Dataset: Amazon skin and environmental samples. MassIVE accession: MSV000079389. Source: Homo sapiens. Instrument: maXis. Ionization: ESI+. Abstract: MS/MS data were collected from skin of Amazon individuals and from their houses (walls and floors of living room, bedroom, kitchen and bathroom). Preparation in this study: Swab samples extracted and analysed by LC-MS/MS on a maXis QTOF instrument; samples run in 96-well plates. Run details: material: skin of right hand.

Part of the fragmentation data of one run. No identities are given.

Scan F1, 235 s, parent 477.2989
strong (>30%): 475.2838 477.3029
medium (5-30%): 95.0512 107.0505 118.0783 119.0568 121.0630 131.0881 133.0882 133.1057 135.0749 137.0706 137.0985 146.0931 155.0984 177.1107 191.1129 199.1197 201.1066 231.1448 233.7879 249.1070 251.1001 283.1703 305.0339 313.1460 342.2017 352.7183 353.2150 363.2273 377.2028 391.1728 423.2444 423.4406 459.2614 461.7465

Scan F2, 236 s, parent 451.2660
strong (>30%): 449.2531 451.2664
medium (5-30%): 121.0411 126.0614 127.1111 135.0831 163.0376 219.1159 221.0772 223.1007 246.1984 251.1225 255.0672 256.1638 262.0937 271.1305 272.9372 277.1209 282.1140 295.1619 310.1313 329.1770 331.1529 335.1761 338.2231 349.2062 390.6775 391.2120 393.2253 405.2196 409.1389 413.2616 414.2658 431.2301 433.2503 435.2608

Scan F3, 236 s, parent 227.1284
strong (>30%): 132.9864 209.1154 209.1548 211.0662 227.1257
medium (5-30%): 99.0428 99.0829 100.0479 105.0727 107.0854 111.0822 111.1199 123.1168 127.0835 127.1122 129.0905 135.0739 140.9874 145.1007 149.0939 151.1126 157.0198 158.1128 161.0410 164.1081 168.1025 178.0823 180.0909 192.1421 196.0584 208.1018 210.1199 210.1543 211.1441 216.0923 223.0650

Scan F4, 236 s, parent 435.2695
strong (>30%): 433.2725 435.2663
medium (5-30%): 87.0405 123.0396 138.0639 161.0612 164.0750 193.0847 201.1038 201.1320 203.1133 205.1213 212.1275 212.1535 236.0152 237.1038 241.1741 249.1487 251.1196 255.1371 265.1488 283.0832 293.0365 295.1093 301.1092 304.1700 307.1676 308.1947 318.1118 318.2146 399.1943 399.2390 404.7136 417.2587 418.2677 420.3208

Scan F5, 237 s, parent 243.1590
strong (>30%): 91.0586 95.0890 97.0658 99.0448 99.0778 105.0706 111.0424 111.0612 111.1157 123.0859 125.0921 133.0322 133.1017 140.1153 141.0936 149.1323 153.0936 159.1142 165.1130 167.1171 173.1355 175.1102 181.1221 181.1596 191.1436 192.1431 193.1962 197.1678 200.0760 204.9676 209.1531 211.1008 213.0956 225.1453 232.0584 233.0801

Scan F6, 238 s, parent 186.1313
strong (>30%): 85.0306 99.0679 109.1027 111.0487 123.1212 125.0945 127.0935 128.0932 135.0854 141.1361 145.1057 148.9866 153.9484 163.1148 163.9425 170.0619 174.0726 186.1293
medium (5-30%): 84.9609 101.0565 111.0780 113.0626 119.9761 139.1100 144.0036 146.1106 147.1096 164.1191 164.8627 167.0678 167.1068 169.1247 177.1337 182.1295

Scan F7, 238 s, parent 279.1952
strong (>30%): 89.0664 93.0691 119.0719 121.0651 121.1054 127.1116 135.0808 139.0748 146.0433 147.1120 151.1089 155.1063 159.0666 161.1343 167.0910 171.0693 171.1265 186.1382 188.1098 189.1282 193.0663 201.0831 209.1096 211.0754 219.1335 221.1185 223.1333 235.0358 237.0853 245.1545 257.1128 259.1826 260.2270 261.1845 262.1322 274.1043

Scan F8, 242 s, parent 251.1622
strong (>30%): 251.1614
medium (5-30%): 97.0658 105.0666 109.0632 109.1027 115.0776 117.0910 123.1124 125.0945 125.1323 127.0723 133.1011 136.1087 147.0831 147.1193 148.1168 149.1299 155.1099 157.0995 171.1187 171.1369 175.1140 189.0900 189.1255 191.1211 193.1603 199.1548 201.0954 205.1328 207.1021 207.1393 233.0772 233.1895 233.2107 235.1705 242.1662

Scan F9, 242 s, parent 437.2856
strong (>30%): 437.2863
medium (5-30%): 95.0509 111.0822 113.0880 133.0885 151.0344 161.0965 172.1162 182.1108 193.8129 202.1115 223.1583 233.1349 235.1426 252.1388 256.8292 292.6895 321.1720 347.1548 347.2215 365.2343 377.2300 411.2366 417.2777 426.2475 434.2017 435.2444 435.2622
weak (<5%): 119.0459 143.1033 215.0533 262.2224 334.2315 396.2614 399.8271 402.2238

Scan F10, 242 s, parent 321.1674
strong (>30%): 319.1863 321.1683
medium (5-30%): 85.1009 91.0587 93.0711 98.9552 107.0443 120.0197 123.0882 124.0871 127.0365 133.0674 150.0733 151.1028 161.0965 161.1343 167.0782 171.0693 190.1220 195.0187 196.0751 214.0952 219.0982 231.1146 240.1502 241.1648 249.1676 259.0834 281.1599 284.1311 285.1810 297.1449 303.1100 304.1700 305.2119 312.6677

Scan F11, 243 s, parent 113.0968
strong (>30%): 95.0861 113.0976
medium (5-30%): 88.9932 96.0812

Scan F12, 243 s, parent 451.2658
strong (>30%): 449.2494 451.2664
medium (5-30%): 107.0854 127.1102 128.1165 135.1181 139.0514 149.1372 151.0735 176.1034 177.1168 193.0553 196.1196 211.0633 223.0561 234.1235 251.1617 264.1381 265.0695 271.1010 273.1211 280.1707 284.6943 286.1083 295.0786 309.1098 320.2001 333.1646 336.1845 361.2294 377.2269 385.1644 393.2199 407.2470 415.2219 417.2533

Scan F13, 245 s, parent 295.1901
strong (>30%): 90.0654 95.0879 100.0816 107.0504 109.1068 121.1028 123.1211 125.0570 125.0981 127.1101 131.0834 138.0661 147.1184 151.0294 151.1101 168.0663 169.0393 171.1030 173.1317 181.0846 183.1369 187.1457 189.0543 189.1354 199.1378 199.1659 201.1654 209.1178 222.1306 232.1795 242.9648 276.2081 277.1243 277.1808 279.1296 295.1857

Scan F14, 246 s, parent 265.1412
strong (>30%): 121.1076 123.0837 135.0461 153.0954 165.1309 179.0599 195.1742 249.1503 265.1436
medium (5-30%): 85.0966 107.0833 117.0716 122.0624 127.1149 131.0880 151.0710 157.0995 159.0816 161.0586 175.1154 182.9729 188.1043 190.1192 205.1896 206.0505 207.1421 209.1182 217.0461 223.1303 228.1832 230.7520 234.1041 247.1225 248.1768 249.1738 259.0417

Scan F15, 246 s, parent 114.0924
strong (>30%): 114.0915
medium (5-30%): 86.0676

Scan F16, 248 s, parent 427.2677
strong (>30%): 99.0455 99.0779 101.0626 110.0558 123.0485 125.0937 127.1133 135.0462 170.1086 172.1397 185.1361 187.0969 189.0627 189.1210 193.0858 208.0747 217.1282 223.1406 236.1436 267.1537 295.1572 327.1351 329.1879 351.2066 374.2751 375.2526 393.1452 393.1909 407.1990 407.2953 411.2308 418.8183 419.2131 425.2125 425.2449 427.2672

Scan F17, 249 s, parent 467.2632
strong (>30%): 111.0414 251.1615 265.1417 349.1583 465.2448 465.2755 467.2615
medium (5-30%): 83.0496 86.0971 95.0531 102.0683 106.0736 107.0854 125.0811 127.0767 169.0833 178.1140 183.1040 220.1765 221.0830 221.1392 262.1322 263.1257 298.1771 319.1763 321.2182 338.2157 340.6954 353.1775 367.2087 397.2670 435.2776 447.2287 452.2605 458.6628 464.2713

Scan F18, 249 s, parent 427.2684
strong (>30%): 101.0945 109.1006 112.0881 114.0923 119.0372 125.1012 137.0379 143.1080 153.0862 155.1099 177.1284 224.1328 225.1512 233.1772 253.1119 258.1402 258.1817 266.1483 270.0642 274.0977 289.2068 295.1365 324.1358 325.1316 351.2238 355.1079 359.2391 364.1218 377.2667 383.2237 391.2079 392.2585 407.2028 411.2345 425.2537 427.2666

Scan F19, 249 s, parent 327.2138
strong (>30%): 109.0341 109.1073 110.9397 124.1158 125.0614 125.0967 127.1125 131.0539 136.0900 137.0605 143.0937 147.0782 147.1168 155.1049 170.1033 171.1030 175.1128 177.0561 202.1454 205.0957 247.1663 248.1236 250.1538 261.1867 276.2214 285.2794 286.2875 289.1859 293.2124 307.1346 307.1624 309.2086 309.2530 310.2057 311.1297 325.1984

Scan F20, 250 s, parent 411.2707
strong (>30%): 98.0712 104.0725 109.1006 110.0620 123.0454 125.0956 129.0949 131.0676 137.0589 164.0851 165.0874 167.1038 168.1179 173.1348 191.1073 193.1299 193.1602 206.1076 211.1008 211.1368 221.1422 237.1488 239.1284 253.1087 267.1027 283.1467 319.6773 347.1806 357.2053 375.2151 375.2486 393.2558 394.3021 409.2106 409.2207 409.2547

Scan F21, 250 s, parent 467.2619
strong (>30%): 93.0729 109.0638 166.1056 227.1214 265.1417 267.1540 335.1516 465.2419 467.2616
medium (5-30%): 97.0286 110.0975 111.0466 165.0951 188.1234 190.1055 195.1241 198.1097 208.1333 249.1079 252.1307 257.0713 263.1671 291.1643 303.1202 307.1207 307.1938 316.2034 324.0893 333.1782 343.2026 351.1987 386.1247 401.2752 447.2645 465.2758 465.4317

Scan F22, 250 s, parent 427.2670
strong (>30%): 425.2471 427.2636
medium (5-30%): 93.0729 95.0874 99.0441 107.0895 117.0746 120.1046 123.0426 123.0903 149.0934 165.0823 173.0982 179.1077 196.0918 209.0779 209.1227 211.1306 249.1142 251.1705 255.0862 285.0768 295.0853 311.2175 322.1988 346.1257 351.2220 351.9084 357.2466 369.2573 393.1884 401.2076 406.6534 407.1467 409.2192 425.2141

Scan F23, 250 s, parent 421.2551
strong (>30%): 419.2415 421.2547
medium (5-30%): 95.0841 109.1047 114.0923 143.1104 155.1040 157.0920 157.1244 165.1247 171.0998 180.0909 181.1275 182.1349 213.0550 218.0929 227.1303 232.0705 232.1069 233.1348 234.0858 235.1151 236.0946 238.0567 239.1438 248.1925 256.1319 290.2152 308.1563 317.6721 333.1601 333.2036 339.2036 360.2250 376.1387 419.2047

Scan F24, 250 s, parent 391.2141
strong (>30%): 391.2087
medium (5-30%): 89.0607 109.0591 121.1001 131.0858 131.1199 133.0597 137.0623 149.0228 149.0998 162.0770 191.0743 201.1601 207.1421 221.1155 233.1560 237.1543 245.1109 250.1035 251.1390 251.1957 271.1238 277.1109 287.0775 305.1971 330.0865 340.3066 350.2471 354.1346 360.7648 363.1476 371.1546 373.1873 375.2496 385.2033 389.2395

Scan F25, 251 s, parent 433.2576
strong (>30%): 99.0826 159.1268 209.0837 211.1008 223.0917 245.1421 413.2143 416.2061 431.2550 433.2622
medium (5-30%): 97.0638 108.0875 109.0632 109.1047 122.0668 129.0791 133.0735 161.0662 170.1267 191.1073 196.0806 207.0477 212.1737 239.0884 244.1470 248.1017 251.1673 265.1342 307.1799 310.2047 347.2177 348.4041 356.8296 372.2162 378.2314 379.2890

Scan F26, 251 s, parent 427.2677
strong (>30%): 85.0655 93.0718 95.0512 103.0408 107.1122 123.0441 123.0815 125.0613 133.0694 133.1034 135.0855 137.1009 149.1300 153.0883 154.1237 159.1219 165.0936 177.0889 184.1367 187.0399 193.0858 211.1328 243.1750 261.1870 271.0816 316.2355 365.2156 366.2079 371.1664 375.2630 389.1585 389.2173 397.1350 418.6924 425.2531 427.2668

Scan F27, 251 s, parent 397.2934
strong (>30%): 105.0728 109.1045 113.1008 121.1024 124.1115 147.1145 149.0620 154.0596 175.1510 184.0711 193.1181 203.1758 209.0552 217.0990 219.1749 236.1773 245.1516 255.1309 257.1832 261.2256 281.1829 295.1915 299.2460 302.2005 343.2563 353.2153 359.2236 361.2725 377.2272 379.2533 379.2880 380.2798 387.1610 395.2052 395.2411 395.2729

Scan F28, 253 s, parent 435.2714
strong (>30%): 435.2701
medium (5-30%): 129.0752 159.0894 264.1837 319.1466 321.1654 330.1086 331.2040 377.2299 417.2583 418.2290 433.2605
weak (<5%): 86.0991 96.0910 106.0737 151.1152 173.0618 175.1104 199.1042 203.0767 217.1235 237.1102 245.1387 267.1598 281.1535 285.1444 295.2019 312.1340 319.2230 326.7041 333.2005 335.1812 370.1638 418.2691 419.2856 421.2022

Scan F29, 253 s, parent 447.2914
strong (>30%): 447.2907
medium (5-30%): 109.1028 115.0415 123.1170 131.0882 132.0917 137.0591 141.0891 141.1340 154.1164 155.0730 171.1001 187.1134 189.0902 191.1048 204.1263 217.1719 223.1782 227.1457 227.1726 272.1400 275.0304 293.1810 295.2258 320.1969 322.2207 335.1786 357.2447 389.2254 393.2828 411.2802 412.2711 413.2796 431.2618 433.2416 445.2543

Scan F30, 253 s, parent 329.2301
strong (>30%): 329.2306
medium (5-30%): 81.0741 99.0424 100.0758 123.0773 128.0604 135.1190 136.0740 137.1010 141.0962 142.1656 143.1058 155.1175 157.1022 157.1296 158.1543 159.1019 160.0789 163.1120 169.0603 180.0591 185.1173 187.1021 198.1184 199.1495 209.1122 233.1351 236.1499 241.1435 242.1324 257.1960 259.1990 267.1584 269.1539 272.1465 291.1934
